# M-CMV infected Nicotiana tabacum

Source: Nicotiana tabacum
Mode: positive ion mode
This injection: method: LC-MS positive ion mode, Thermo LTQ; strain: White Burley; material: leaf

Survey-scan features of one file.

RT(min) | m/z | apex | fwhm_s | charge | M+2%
4.70 | 106.9 | 1.6e4 | 26 | - | -
4.70 | 306.2 | 1.5e4 | 4 | - | -
4.70 | 411.4 | 1.5e4 | 3 | - | -
4.71 | 389.3 | 6.1e4 | 2 | - | -
4.71 | 309.4 | 2.8e4 | 8 | - | -
4.72 | 105.1 | 3.7e4 | 15 | - | -
4.72 | 479.4 | 2.4e4 | 2 | - | -
4.72 | 162.1 | 1.5e4 | 10 | - | -
4.72 | 722.4 | 1.4e4 | 4 | - | -
4.72 | 179.2 | 1.3e4 | 6 | - | -
4.73 | 245.2 | 2.2e4 | 2 | - | -
4.73 | 811.6 | 1.7e4 | 1 | - | -
4.73 | 518.5 | 1.5e4 | 6 | - | -
4.73 | 984.6 | 1.4e4 | 2 | - | -
4.73 | 339.4 | 3.8e4 | 2 | - | -
4.73 | 239.2 | 3.0e4 | 2 | - | -
4.73 | 877.6 | 2.9e4 | 4 | - | -
4.73 | 338.3 | 2.4e4 | 4 | - | -
4.73 | 441.3 | 2.1e4 | 5 | - | -
4.73 | 340.3 | 1.7e4 | 3 | - | -
4.73 | 696.6 | 1.4e4 | 5 | - | -
4.74 | 812.5 | 2.3e4 | 7 | - | -
4.74 | 587.8 | 2.3e4 | 6 | - | -
4.74 | 540.3 | 1.7e4 | 4 | - | -
4.74 | 317.3 | 1.7e4 | 7 | - | -
4.74 | 545.6 | 1.6e4 | 4 | - | -
4.74 | 688.4 | 1.4e4 | 3 | - | -
4.75 | 287.1 | 7.0e4 | 4 | - | -
4.75 | 300.2 | 3.7e4 | 3 | - | -
4.75 | 588.2 | 3.1e4 | 7 | - | -
4.75 | 837.0 | 2.4e4 | 5 | - | -
4.75 | 689.5 | 1.4e4 | 3 | - | -
4.76 | 501.5 | 4.8e4 | 2 | - | -
4.76 | 295.9 | 3.6e4 | 4 | - | -
4.76 | 876.4 | 2.8e4 | 3 | - | -
4.76 | 849.6 | 2.0e4 | 4 | - | -
4.76 | 924.0 | 1.8e4 | 5 | - | -
4.76 | 213.2 | 3.6e4 | 2 | - | -
4.76 | 868.8 | 1.3e4 | 2 | - | -
4.77 | 442.4 | 2.4e4 | 2 | - | -
4.77 | 252.3 | 2.2e4 | 3 | - | -
4.77 | 816.5 | 2.1e4 | 3 | - | -
4.77 | 888.7 | 1.9e4 | 3 | 1 | -
4.77 | 447.5 | 1.9e4 | 2 | - | -
4.77 | 795.3 | 1.5e4 | 4 | - | -
4.78 | 263.3 | 2.9e4 | 3 | - | -
4.78 | 295.3 | 2.3e4 | 4 | - | -
4.78 | 567.5 | 2.1e4 | 2 | - | -
4.78 | 474.3 | 1.6e4 | 7 | - | -
4.79 | 479.4 | 3.3e4 | 2 | 1 | -
4.79 | 566.5 | 2.1e4 | 3 | - | -
4.79 | 219.1 | 1.9e4 | 7 | - | -
4.79 | 441.7 | 1.5e4 | 5 | - | -
4.79 | 565.5 | 1.4e4 | 4 | - | -
4.79 | 300.2 | 3.7e4 | 2 | - | -
4.79 | 880.2 | 2.1e4 | 7 | - | -
4.79 | 733.6 | 2.0e4 | 4 | - | -
4.79 | 359.3 | 1.7e4 | 5 | - | -
4.79 | 975.9 | 1.7e4 | 3 | - | -
4.79 | 685.5 | 1.4e4 | 6 | - | -
4.80 | 422.3 | 7.1e4 | 2 | 1 | -
4.80 | 427.4 | 5.5e4 | 2 | 1 | -
4.80 | 303.5 | 3.4e4 | 3 | - | -
4.81 | 851.2 | 3.4e4 | 2 | - | -
4.81 | 858.8 | 2.8e4 | 4 | - | -
4.81 | 873.6 | 2.4e4 | 2 | 1 | -
4.81 | 686.3 | 1.6e4 | 3 | - | -
4.81 | 342.4 | 1.5e4 | 3 | - | -
4.82 | 318.5 | 3.4e4 | 2 | - | -
4.82 | 716.3 | 1.9e4 | 2 | 1 | -
4.82 | 839.9 | 1.4e4 | 3 | 1 | -
4.82 | 701.4 | 6.9e4 | 2 | - | -
4.82 | 295.7 | 4.4e4 | 7 | - | -
4.82 | 710.2 | 3.6e4 | 2 | - | -
4.82 | 393.1 | 2.5e4 | 4 | - | -
4.82 | 387.2 | 1.8e4 | 3 | - | -
4.82 | 527.6 | 1.7e4 | 5 | - | -
4.82 | 998.5 | 1.7e4 | 3 | - | -
4.82 | 416.3 | 1.5e4 | 4 | - | -
4.82 | 581.2 | 1.4e4 | 3 | - | -
4.83 | 227.2 | 5.7e4 | 2 | - | -
4.83 | 695.5 | 5.3e4 | 3 | - | -
4.83 | 220.2 | 4.3e4 | 2 | - | -
4.83 | 373.3 | 3.8e4 | 3 | - | -
4.83 | 385.3 | 3.8e4 | 2 | - | -
4.83 | 356.2 | 3.1e4 | 3 | - | -
4.83 | 723.4 | 2.7e4 | 2 | - | -
4.83 | 383.3 | 2.4e4 | 3 | - | -
4.83 | 628.9 | 2.3e4 | 2 | - | -
4.83 | 671.6 | 2.2e4 | 3 | - | -
4.83 | 689.3 | 1.9e4 | 2 | - | -
4.83 | 381.5 | 1.6e4 | 3 | - | -
4.83 | 740.7 | 1.6e4 | 3 | - | -
4.83 | 454.3 | 1.5e4 | 2 | - | -
4.83 | 450.3 | 1.3e4 | 6 | - | -
4.84 | 214.3 | 6.8e4 | 2 | - | -
4.84 | 310.2 | 5.8e4 | 3 | - | -
4.84 | 926.7 | 4.7e4 | 4 | 1 | -
4.84 | 315.3 | 4.6e4 | 2 | - | -
4.84 | 966.6 | 3.4e4 | 2 | - | -
4.84 | 594.2 | 2.7e4 | 3 | - | -
4.84 | 505.5 | 2.2e4 | 2 | - | -
4.84 | 413.0 | 1.8e4 | 6 | - | -
4.84 | 753.6 | 1.7e4 | 2 | 1 | -
4.84 | 382.4 | 1.5e4 | 10 | - | -
4.84 | 797.6 | 1.4e4 | 3 | - | -
4.84 | 860.2 | 3.5e4 | 3 | - | -
4.84 | 504.5 | 2.7e4 | 3 | - | -
4.84 | 595.2 | 1.8e4 | 3 | - | -
4.84 | 415.2 | 1.4e4 | 3 | - | -
4.84 | 522.0 | 1.4e4 | 4 | - | -
4.85 | 230.2 | 4.3e4 | 6 | - | -
4.85 | 822.4 | 3.4e4 | 1 | - | -
4.85 | 272.2 | 2.6e4 | 2 | - | -
4.85 | 502.3 | 2.5e4 | 2 | - | -
4.85 | 313.1 | 2.3e4 | 4 | - | -
4.85 | 825.5 | 1.7e4 | 3 | - | -
4.85 | 903.5 | 1.6e4 | 3 | - | -
4.85 | 545.2 | 1.5e4 | 3 | - | -
4.85 | 485.5 | 1.4e4 | 4 | - | -
4.85 | 900.5 | 1.4e4 | 3 | - | -
4.85 | 409.3 | 1.3e4 | 7 | - | -
4.85 | 571.4 | 1.3e4 | 2 | - | -
4.86 | 794.6 | 2.8e4 | 2 | 1 | -
4.86 | 456.2 | 2.3e4 | 4 | - | -
4.86 | 879.8 | 2.1e4 | 8 | - | -
4.86 | 686.3 | 1.8e4 | 3 | - | -
4.86 | 480.1 | 1.6e4 | 2 | - | -
4.86 | 531.6 | 1.5e4 | 9 | - | -
4.86 | 257.3 | 1.5e4 | 7 | - | -
4.86 | 999.5 | 1.5e4 | 2 | - | -
4.86 | 461.5 | 1.5e4 | 3 | - | -
4.86 | 970.1 | 1.4e4 | 4 | - | -
4.86 | 882.0 | 1.3e4 | 4 | - | -
4.87 | 588.3 | 4.7e4 | 2 | 1 | -
4.87 | 464.3 | 4.1e4 | 2 | - | -
4.87 | 593.5 | 2.8e4 | 2 | - | -
4.87 | 469.4 | 2.5e4 | 2 | - | -
4.87 | 909.6 | 2.3e4 | 2 | 1 | -
4.87 | 360.3 | 1.8e4 | 3 | - | -
4.87 | 363.4 | 3.4e4 | 3 | - | -
4.87 | 283.2 | 3.2e4 | 3 | - | -
4.87 | 342.2 | 2.9e4 | 2 | - | -
4.87 | 290.5 | 2.2e4 | 3 | - | -
4.87 | 948.7 | 2.0e4 | 3 | - | -
4.87 | 252.2 | 1.8e4 | 5 | - | -
4.87 | 133.0 | 1.6e4 | 19 | - | -
4.87 | 646.2 | 1.4e4 | 3 | - | -
4.88 | 790.5 | 5.8e4 | 20 | - | -
4.88 | 450.1 | 5.4e4 | 2 | - | -
4.88 | 541.1 | 4.6e4 | 2 | - | -
4.88 | 358.2 | 3.6e4 | 2 | - | -
4.88 | 455.3 | 3.5e4 | 2 | - | -
4.88 | 173.1 | 2.7e4 | 4 | - | -
4.88 | 986.5 | 2.5e4 | 4 | - | -
4.88 | 251.3 | 2.3e4 | 3 | - | -
4.88 | 329.3 | 2.2e4 | 2 | - | -
4.88 | 788.6 | 2.0e4 | 1 | - | -
4.88 | 428.4 | 1.5e4 | 4 | - | -
4.88 | 890.0 | 1.5e4 | 2 | - | -
4.88 | 793.8 | 1.5e4 | 2 | - | -
4.88 | 957.8 | 1.5e4 | 2 | - | -
4.88 | 162.1 | 1.4e4 | 3 | - | -
4.88 | 521.3 | 1.3e4 | 2 | - | -
4.89 | 250.3 | 6.2e4 | 3 | - | -
4.89 | 540.4 | 3.5e4 | 2 | - | -
4.89 | 441.3 | 1.6e4 | 8 | - | -
4.89 | 231.2 | 1.5e4 | 5 | - | -
4.89 | 509.5 | 1.7e4 | 7 | - | -
4.89 | 581.6 | 1.4e4 | 2 | - | -
4.90 | 331.3 | 4.7e4 | 2 | - | -
4.90 | 731.6 | 2.3e4 | 7 | 1 | -
4.90 | 332.3 | 1.8e4 | 5 | - | -
4.90 | 907.4 | 1.4e4 | 3 | - | -
4.90 | 866.5 | 1.3e4 | 4 | - | -
4.91 | 726.4 | 2.5e4 | 2 | - | -
4.91 | 823.1 | 2.1e4 | 5 | - | -
4.91 | 263.2 | 1.6e4 | 11 | - | -
4.91 | 585.7 | 1.5e4 | 4 | - | -
4.92 | 286.6 | 4.9e4 | 5 | - | -
4.92 | 880.3 | 3.6e4 | 3 | - | -
4.92 | 247.2 | 2.8e4 | 6 | - | -
4.92 | 587.7 | 2.3e4 | 2 | - | -
4.92 | 816.9 | 2.0e4 | 4 | 1 | -
4.92 | 523.4 | 1.8e4 | 6 | - | -
4.92 | 921.2 | 1.4e4 | 3 | - | -
4.92 | 322.2 | 5.4e4 | 2 | - | -
4.92 | 542.2 | 4.6e4 | 2 | 1 | -
4.92 | 308.1 | 3.3e4 | 2 | - | -
4.92 | 610.3 | 1.4e4 | 17 | - | -
4.92 | 624.7 | 1.4e4 | 2 | - | -
4.92 | 729.3 | 1.3e4 | 2 | - | -
4.93 | 223.1 | 6.5e4 | 2 | - | -
4.93 | 885.0 | 3.2e4 | 3 | - | -
4.93 | 524.3 | 3.0e4 | 6 | - | -
4.93 | 408.4 | 2.3e4 | 3 | - | -
4.93 | 461.4 | 2.3e4 | 3 | - | -
4.93 | 338.4 | 1.7e4 | 4 | - | -
4.93 | 768.9 | 1.4e4 | 5 | - | -
4.94 | 195.1 | 3.5e4 | 16 | - | -
4.94 | 811.0 | 2.8e4 | 5 | - | -
4.94 | 377.4 | 2.7e4 | 4 | 1 | -
4.94 | 983.2 | 2.2e4 | 4 | - | -
4.94 | 656.5 | 1.3e4 | 4 | - | -
4.94 | 529.6 | 4.8e4 | 5 | - | -
4.94 | 523.6 | 2.6e4 | 4 | - | -
4.94 | 789.8 | 2.1e4 | 2 | - | -
4.94 | 729.6 | 1.6e4 | 2 | - | -
4.95 | 678.1 | 5.9e4 | 2 | - | -
4.95 | 375.4 | 5.3e4 | 2 | - | -
4.95 | 834.4 | 4.7e4 | 2 | - | -
4.95 | 387.4 | 4.4e4 | 3 | - | -
4.95 | 660.9 | 3.8e4 | 3 | - | -
4.95 | 733.8 | 3.5e4 | 5 | - | -
4.95 | 791.5 | 3.2e4 | 19 | - | -
4.95 | 418.2 | 3.0e4 | 2 | - | -
4.95 | 705.3 | 2.6e4 | 3 | - | -
4.95 | 443.4 | 2.5e4 | 2 | - | -
4.95 | 699.4 | 2.3e4 | 5 | - | -
4.95 | 419.2 | 2.0e4 | 5 | - | -
4.95 | 451.3 | 2.0e4 | 5 | - | -
4.95 | 421.3 | 2.0e4 | 4 | - | -
4.95 | 727.4 | 1.9e4 | 7 | 1 | -
4.95 | 685.5 | 1.9e4 | 3 | - | -
4.95 | 737.6 | 1.8e4 | 5 | - | -
4.95 | 474.4 | 1.8e4 | 5 | - | -
4.95 | 801.5 | 1.6e4 | 4 | - | -
4.95 | 294.5 | 1.6e4 | 5 | - | -
4.95 | 688.7 | 1.6e4 | 3 | - | -
4.95 | 726.3 | 1.5e4 | 3 | - | -
4.95 | 420.5 | 1.5e4 | 4 | - | -
4.95 | 423.4 | 1.5e4 | 5 | - | -
4.96 | 403.4 | 6.1e4 | 4 | - | -
4.96 | 677.3 | 5.8e4 | 2 | - | -
4.96 | 682.4 | 5.7e4 | 2 | - | -
4.96 | 295.3 | 4.0e4 | 5 | - | -
4.96 | 372.2 | 3.8e4 | 5 | - | -
4.96 | 92.2 | 2.8e4 | 5 | - | -
4.96 | 607.5 | 2.4e4 | 2 | - | -
4.96 | 723.9 | 2.3e4 | 4 | - | -
4.96 | 417.3 | 2.2e4 | 7 | - | -
4.96 | 722.8 | 2.1e4 | 2 | - | -
4.96 | 906.8 | 1.9e4 | 2 | - | -
4.96 | 763.9 | 1.8e4 | 5 | - | -
4.96 | 642.7 | 1.7e4 | 3 | - | -
4.96 | 556.5 | 1.6e4 | 8 | - | -
4.96 | 386.4 | 1.6e4 | 9 | - | -
4.96 | 681.5 | 1.5e4 | 9 | - | -
4.96 | 774.5 | 1.4e4 | 2 | - | -
4.96 | 277.3 | 4.4e4 | 2 | - | -
4.96 | 373.4 | 3.6e4 | 4 | - | -
4.96 | 554.6 | 2.9e4 | 2 | - | -
4.96 | 691.5 | 2.8e4 | 5 | 1 | -
4.96 | 686.4 | 2.7e4 | 2 | - | -
4.96 | 721.7 | 2.2e4 | 2 | - | -
4.96 | 913.9 | 1.8e4 | 1 | - | -
4.97 | 368.1 | 3.2e4 | 4 | - | -
4.97 | 593.5 | 2.8e4 | 6 | 1 | -
4.97 | 390.5 | 2.0e4 | 4 | - | -
4.97 | 541.6 | 1.9e4 | 5 | - | -
4.97 | 547.5 | 1.9e4 | 2 | - | -
4.97 | 616.4 | 1.6e4 | 13 | - | -
4.97 | 623.4 | 1.6e4 | 15 | - | -
4.98 | 588.1 | 4.8e4 | 3 | 1 | -
4.98 | 525.4 | 2.9e4 | 3 | - | -
4.98 | 219.2 | 1.8e4 | 10 | - | -
4.98 | 367.2 | 1.6e4 | 10 | - | -
4.98 | 922.2 | 1.6e4 | 4 | - | -
4.98 | 695.7 | 1.3e4 | 5 | - | -
4.99 | 158.2 | 6.1e4 | 2 | - | -
4.99 | 836.7 | 2.5e4 | 4 | - | -
4.99 | 485.3 | 1.7e4 | 7 | - | -
4.99 | 675.4 | 1.5e4 | 12 | - | -
4.99 | 300.3 | 5.6e4 | 3 | - | -
4.99 | 501.5 | 3.9e4 | 2 | - | -
4.99 | 299.4 | 3.6e4 | 5 | - | -
4.99 | 564.3 | 3.0e4 | 2 | 1 | -
4.99 | 879.7 | 2.7e4 | 9 | - | -
4.99 | 569.5 | 2.3e4 | 5 | - | -
4.99 | 242.2 | 1.8e4 | 6 | - | -
4.99 | 887.8 | 1.7e4 | 1 | - | -
4.99 | 500.5 | 1.6e4 | 7 | - | -
4.99 | 738.8 | 1.6e4 | 8 | - | -
4.99 | 925.7 | 1.6e4 | 5 | - | -
4.99 | 429.3 | 1.4e4 | 6 | - | -
5.00 | 235.2 | 4.7e4 | 2 | - | -
5.00 | 312.1 | 4.5e4 | 2 | - | -
5.00 | 342.1 | 2.9e4 | 7 | - | -
5.00 | 364.3 | 1.6e4 | 7 | - | -
5.00 | 633.5 | 1.5e4 | 5 | 1 | -
5.00 | 519.3 | 1.4e4 | 9 | - | -
5.01 | 278.4 | 2.7e4 | 4 | - | -
5.01 | 612.1 | 2.6e4 | 6 | 1 | -
5.01 | 617.5 | 2.4e4 | 7 | - | -
5.01 | 668.5 | 2.3e4 | 3 | - | -
5.02 | 340.2 | 5.7e4 | 5 | - | -
5.02 | 669.5 | 2.4e4 | 7 | - | -
5.02 | 812.8 | 1.8e4 | 8 | - | -
5.02 | 266.2 | 6.3e4 | 2 | - | -
5.02 | 271.3 | 5.1e4 | 2 | - | -
5.02 | 291.3 | 4.6e4 | 2 | - | -
5.02 | 322.2 | 4.5e4 | 3 | - | -
5.02 | 331.3 | 3.4e4 | 2 | - | -
5.02 | 880.2 | 2.6e4 | 4 | - | -
5.02 | 332.4 | 2.3e4 | 7 | - | -
5.02 | 323.3 | 1.9e4 | 15 | - | -
5.02 | 162.1 | 1.7e4 | 11 | - | -
5.03 | 188.1 | 3.3e4 | 2 | - | -
5.03 | 272.3 | 3.0e4 | 3 | - | -
5.03 | 307.3 | 2.7e4 | 6 | - | -
5.03 | 819.7 | 2.1e4 | 3 | - | -
5.03 | 267.2 | 2.1e4 | 11 | - | -
5.03 | 815.7 | 1.9e4 | 7 | - | -
5.03 | 661.7 | 1.8e4 | 2 | - | -
5.03 | 526.7 | 1.4e4 | 4 | - | -
5.03 | 811.6 | 1.4e4 | 7 | - | -
5.03 | 530.6 | 1.4e4 | 11 | - | -
5.03 | 120.0 | 1.3e4 | 14 | - | -
5.04 | 717.8 | 1.6e4 | 7 | - | -
5.04 | 663.9 | 1.5e4 | 9 | - | -
5.04 | 890.5 | 1.4e4 | 2 | - | -
5.04 | 935.0 | 1.3e4 | 7 | - | -
5.04 | 618.5 | 1.3e4 | 6 | - | -
5.04 | 355.4 | 6.8e4 | 4 | - | -
5.04 | 317.4 | 6.6e4 | 2 | - | -
5.04 | 251.2 | 3.3e4 | 3 | - | -
5.04 | 258.2 | 2.6e4 | 8 | - | -
5.04 | 384.3 | 2.4e4 | 3 | - | -
5.04 | 92.2 | 2.2e4 | 5 | - | -
5.04 | 207.2 | 2.0e4 | 15 | - | -
5.04 | 671.3 | 1.8e4 | 3 | - | -
5.04 | 683.5 | 1.7e4 | 6 | - | -
5.04 | 816.5 | 1.6e4 | 14 | 1 | -
5.04 | 654.9 | 1.6e4 | 4 | - | -
5.04 | 412.4 | 1.4e4 | 7 | - | -
5.04 | 471.3 | 1.4e4 | 6 | - | -
5.04 | 670.5 | 1.3e4 | 5 | - | -
5.04 | 465.3 | 1.3e4 | 3 | - | -
5.05 | 335.3 | 4.6e4 | 3 | 1 | -
5.05 | 352.2 | 4.2e4 | 2 | - | -
5.05 | 318.3 | 3.0e4 | 5 | - | -
5.05 | 483.3 | 2.9e4 | 3 | 1 | -
5.05 | 360.3 | 2.5e4 | 8 | - | -
5.05 | 706.4 | 2.2e4 | 2 | - | -
5.05 | 478.4 | 1.6e4 | 4 | - | -
5.05 | 447.3 | 1.5e4 | 7 | - | -
5.05 | 264.1 | 1.4e4 | 2 | - | -
5.06 | 284.4 | 6.7e4 | 2 | - | -
5.06 | 643.5 | 4.3e4 | 3 | - | -
5.06 | 309.3 | 3.6e4 | 8 | - | -
5.06 | 285.3 | 2.5e4 | 4 | - | -
5.06 | 437.4 | 2.2e4 | 4 | - | -
5.06 | 684.5 | 1.5e4 | 8 | - | -
5.06 | 810.6 | 1.5e4 | 4 | - | -
5.06 | 765.9 | 1.4e4 | 4 | - | -
5.06 | 405.2 | 1.4e4 | 5 | - | -
5.06 | 766.9 | 1.4e4 | 6 | - | -
5.07 | 638.2 | 6.2e4 | 2 | 1 | -
5.07 | 458.1 | 6.0e4 | 2 | 1 | -
5.07 | 298.3 | 4.1e4 | 3 | - | -
5.07 | 432.1 | 4.0e4 | 1 | 1 | -
5.07 | 200.3 | 2.5e4 | 3 | - | -
5.07 | 789.8 | 1.4e4 | 9 | - | -
5.07 | 480.4 | 2.7e4 | 3 | 1 | -
5.07 | 274.3 | 2.5e4 | 4 | - | -
5.07 | 792.6 | 1.7e4 | 8 | - | -
5.07 | 282.1 | 1.6e4 | 2 | - | -
5.07 | 766.3 | 1.5e4 | 8 | - | -
5.07 | 440.5 | 1.5e4 | 3 | - | -
5.08 | 598.3 | 5.6e4 | 2 | 1 | -
5.08 | 297.3 | 4.8e4 | 2 | - | -
5.08 | 603.5 | 4.3e4 | 2 | 1 | 22
5.08 | 213.1 | 3.2e4 | 2 | - | -
5.08 | 230.3 | 3.1e4 | 2 | - | -
5.08 | 402.4 | 3.0e4 | 4 | - | -
5.08 | 371.3 | 3.0e4 | 3 | - | -
5.08 | 250.2 | 3.0e4 | 3 | - | -
5.08 | 365.4 | 2.9e4 | 4 | - | -
5.08 | 367.4 | 2.8e4 | 4 | - | -
5.08 | 713.5 | 2.6e4 | 4 | - | -
5.08 | 399.4 | 2.4e4 | 3 | - | -
5.08 | 834.7 | 2.1e4 | 3 | - | -
5.08 | 707.8 | 2.1e4 | 2 | 1 | -
5.08 | 691.6 | 1.7e4 | 6 | - | -
5.08 | 419.3 | 1.7e4 | 5 | - | -
5.08 | 699.4 | 1.6e4 | 3 | - | -
5.08 | 555.6 | 1.6e4 | 4 | - | -
5.08 | 396.3 | 1.4e4 | 10 | - | -
5.08 | 919.2 | 1.3e4 | 3 | - | -
5.09 | 659.4 | 6.7e4 | 2 | 1 | -
5.09 | 940.4 | 3.5e4 | 2 | 1 | -
5.09 | 946.8 | 2.5e4 | 3 | - | -
5.09 | 160.3 | 2.4e4 | 3 | - | -
5.09 | 887.0 | 2.0e4 | 4 | - | -
5.09 | 882.1 | 1.5e4 | 2 | - | -
5.09 | 877.9 | 1.3e4 | 4 | - | -
5.10 | 344.3 | 5.1e4 | 3 | - | -
5.10 | 509.5 | 1.8e4 | 3 | - | -
5.10 | 359.3 | 5.0e4 | 2 | - | -
5.10 | 381.3 | 3.1e4 | 3 | - | -
